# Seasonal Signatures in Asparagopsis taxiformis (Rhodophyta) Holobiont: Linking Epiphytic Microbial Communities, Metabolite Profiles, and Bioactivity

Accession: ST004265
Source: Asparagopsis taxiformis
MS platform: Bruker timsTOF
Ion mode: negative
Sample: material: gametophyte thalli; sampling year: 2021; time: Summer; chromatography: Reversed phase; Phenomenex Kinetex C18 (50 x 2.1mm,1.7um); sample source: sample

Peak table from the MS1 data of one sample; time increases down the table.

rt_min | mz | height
9.53 | 733.528 | 2.7e3
9.53 | 719.512 | 2.0e3
9.53 | 590.338 | 2.0e3
9.56 | 586.450 | 3.9e3
9.56 | 328.285 | 3.9e3
9.56 | 596.525 | 2.9e3
9.56 | 734.308 | 2.0e3
9.56 | 572.481 | 1.7e3
9.59 | 582.509 | 3.1e3
9.59 | 634.470 | 2.6e3
9.62 | 425.185 | 1.3e3
9.65 | 603.431 | 4.1e3
9.65 | 489.379 | 1.7e3
9.68 | 567.390 | 3.8e3
9.68 | 595.380 | 3.4e3
9.71 | 555.266 | 4.1e3
9.71 | 625.559 | 2.4e3
9.71 | 669.620 | 2.3e3
9.71 | 600.290 | 1.3e3
9.75 | 223.029 | 2.9e3
9.75 | 560.278 | 2.6e3
9.75 | 540.271 | 2.0e3
9.75 | 453.395 | 1.3e3
9.75 | 314.297 | 1.2e3
9.78 | 345.015 | 4.1e3
9.78 | 493.389 | 2.9e3
9.78 | 459.347 | 2.4e3
9.78 | 456.270 | 2.2e3
9.78 | 435.296 | 2.0e3
9.78 | 620.296 | 2.0e3
9.78 | 688.485 | 1.6e3
9.81 | 448.243 | 2.4e3
9.81 | 673.483 | 2.3e3
9.81 | 468.250 | 1.9e3
9.81 | 687.483 | 1.9e3
9.81 | 705.472 | 1.7e3
9.84 | 612.270 | 4.3e3
9.84 | 658.474 | 2.2e3
9.84 | 652.287 | 1.7e3
9.84 | 382.377 | 1.6e3
9.84 | 563.248 | 1.4e3
9.84 | 685.483 | 1.2e3
9.87 | 473.281 | 4.2e3
9.87 | 661.469 | 1.6e3
9.87 | 646.473 | 1.4e3
9.90 | 628.461 | 2.6e3
9.90 | 523.341 | 1.5e3
9.90 | 237.916 | 1.4e3
9.93 | 626.481 | 2.6e3
9.93 | 621.480 | 2.1e3
9.93 | 587.434 | 2.1e3
9.93 | 808.277 | 1.8e3
9.93 | 457.258 | 1.5e3
9.93 | 646.513 | 1.5e3
9.96 | 421.280 | 2.1e3
9.96 | 688.265 | 1.2e3
10.00 | 619.423 | 2.8e3
10.00 | 642.476 | 2.5e3
10.03 | 645.513 | 2.8e3
10.03 | 397.331 | 1.8e3
10.06 | 708.406 | 2.7e3
10.06 | 556.269 | 2.0e3
10.09 | 453.394 | 3.2e3
10.09 | 429.829 | 2.5e3
10.09 | 722.421 | 2.3e3
10.09 | 702.301 | 2.0e3
10.09 | 628.496 | 2.0e3
10.09 | 741.516 | 1.6e3
10.12 | 406.288 | 3.5e3
10.12 | 165.041 | 3.0e3
10.15 | 493.389 | 3.8e3
10.15 | 481.301 | 2.7e3
10.15 | 714.339 | 1.6e3
10.15 | 236.105 | 1.4e3
10.18 | 408.823 | 4.0e3
10.18 | 734.308 | 3.8e3
10.18 | 839.586 | 3.0e3
10.18 | 825.570 | 1.8e3
10.18 | 564.403 | 1.7e3
10.18 | 466.309 | 1.6e3
10.22 | 824.506 | 4.1e3
10.22 | 885.546 | 3.6e3
10.22 | 626.270 | 3.6e3
10.22 | 456.272 | 3.4e3
10.22 | 815.543 | 2.1e3
10.22 | 689.490 | 1.5e3
10.22 | 463.274 | 1.3e3
10.22 | 667.308 | 1.0e3
10.25 | 774.491 | 3.7e3
10.25 | 754.546 | 3.1e3
10.25 | 814.566 | 2.6e3
10.25 | 800.551 | 2.4e3
10.25 | 538.447 | 2.0e3
10.25 | 484.305 | 1.9e3
10.25 | 526.311 | 1.3e3
10.28 | 214.835 | 4.0e3
10.28 | 124.924 | 3.8e3
10.28 | 126.922 | 3.4e3
10.28 | 643.460 | 2.4e3
10.28 | 345.015 | 1.9e3
10.28 | 294.179 | 1.3e3
10.31 | 664.489 | 3.4e3
10.31 | 803.492 | 2.7e3
10.31 | 789.477 | 1.9e3
10.31 | 825.539 | 1.2e3
10.31 | 381.195 | 1.1e3
10.34 | 987.431 | 2.2e3
10.34 | 411.257 | 2.1e3
10.34 | 565.406 | 1.8e3
10.34 | 536.294 | 1.7e3
10.34 | 704.375 | 1.5e3
10.34 | 796.420 | 1.4e3
10.37 | 655.422 | 4.0e3
10.37 | 658.506 | 3.2e3
10.37 | 800.507 | 2.0e3
10.37 | 688.436 | 1.2e3
10.37 | 688.256 | 1.1e3
10.41 | 443.353 | 4.2e3
10.41 | 601.356 | 3.6e3
10.41 | 696.524 | 3.1e3
10.41 | 365.342 | 3.0e3
10.41 | 404.327 | 1.4e3
10.44 | 733.501 | 3.7e3
10.44 | 850.522 | 3.4e3
10.44 | 357.246 | 1.8e3
10.44 | 607.371 | 1.6e3
10.44 | 688.356 | 1.4e3
10.47 | 366.267 | 1.9e3
10.47 | 724.455 | 1.7e3
10.50 | 367.262 | 2.9e3
10.50 | 134.894 | 1.6e3
10.53 | 403.324 | 4.1e3
10.53 | 662.326 | 3.6e3
10.53 | 826.522 | 2.4e3
10.53 | 835.558 | 2.0e3
10.53 | 469.228 | 1.7e3
10.53 | 480.306 | 1.3e3
10.56 | 218.831 | 4.2e3
10.56 | 833.675 | 2.8e3
10.56 | 669.407 | 1.8e3
10.56 | 378.295 | 1.8e3
10.56 | 323.296 | 1.7e3
10.59 | 759.517 | 3.4e3
10.59 | 801.570 | 3.1e3
10.59 | 144.964 | 1.9e3
10.59 | 763.575 | 1.6e3
10.59 | 736.527 | 1.5e3
10.59 | 777.527 | 1.4e3
10.63 | 130.944 | 3.3e3
10.63 | 836.562 | 2.5e3
10.63 | 433.263 | 1.8e3
10.63 | 969.334 | 1.7e3
10.66 | 631.495 | 3.1e3
10.66 | 345.283 | 2.7e3
10.66 | 991.380 | 2.6e3
10.66 | 967.336 | 2.5e3
10.66 | 728.257 | 2.3e3
10.66 | 837.570 | 2.2e3
10.69 | 873.574 | 3.3e3
10.69 | 756.528 | 2.7e3
10.69 | 353.342 | 2.4e3
10.69 | 549.421 | 2.2e3
10.72 | 791.496 | 4.3e3
10.72 | 641.166 | 4.3e3
10.72 | 787.556 | 3.7e3
10.72 | 708.248 | 3.5e3
10.72 | 383.174 | 3.2e3
10.72 | 450.852 | 3.0e3
10.72 | 781.465 | 2.6e3
10.72 | 639.168 | 2.5e3
10.72 | 523.338 | 2.0e3
10.75 | 861.575 | 4.3e3
10.75 | 479.304 | 4.2e3
10.75 | 357.319 | 3.7e3
10.75 | 743.531 | 3.6e3
10.75 | 656.308 | 3.4e3
10.75 | 647.305 | 3.3e3
10.75 | 550.385 | 3.3e3
10.75 | 737.467 | 3.1e3
10.75 | 850.560 | 3.0e3
10.75 | 237.098 | 2.8e3
10.75 | 659.378 | 2.8e3
10.75 | 815.546 | 2.7e3
10.75 | 755.426 | 2.5e3
10.75 | 555.309 | 2.4e3
10.75 | 629.368 | 2.3e3
10.75 | 145.032 | 2.3e3
10.75 | 649.306 | 2.1e3
10.78 | 719.887 | 4.3e3
10.78 | 320.998 | 4.2e3
10.78 | 539.326 | 3.9e3
10.78 | 839.587 | 3.8e3
10.78 | 791.533 | 3.8e3
10.78 | 755.527 | 3.6e3
10.78 | 477.386 | 2.7e3
10.78 | 823.550 | 2.5e3
10.78 | 825.569 | 2.4e3
10.78 | 540.328 | 2.3e3
10.78 | 773.632 | 2.2e3
10.78 | 704.466 | 2.1e3
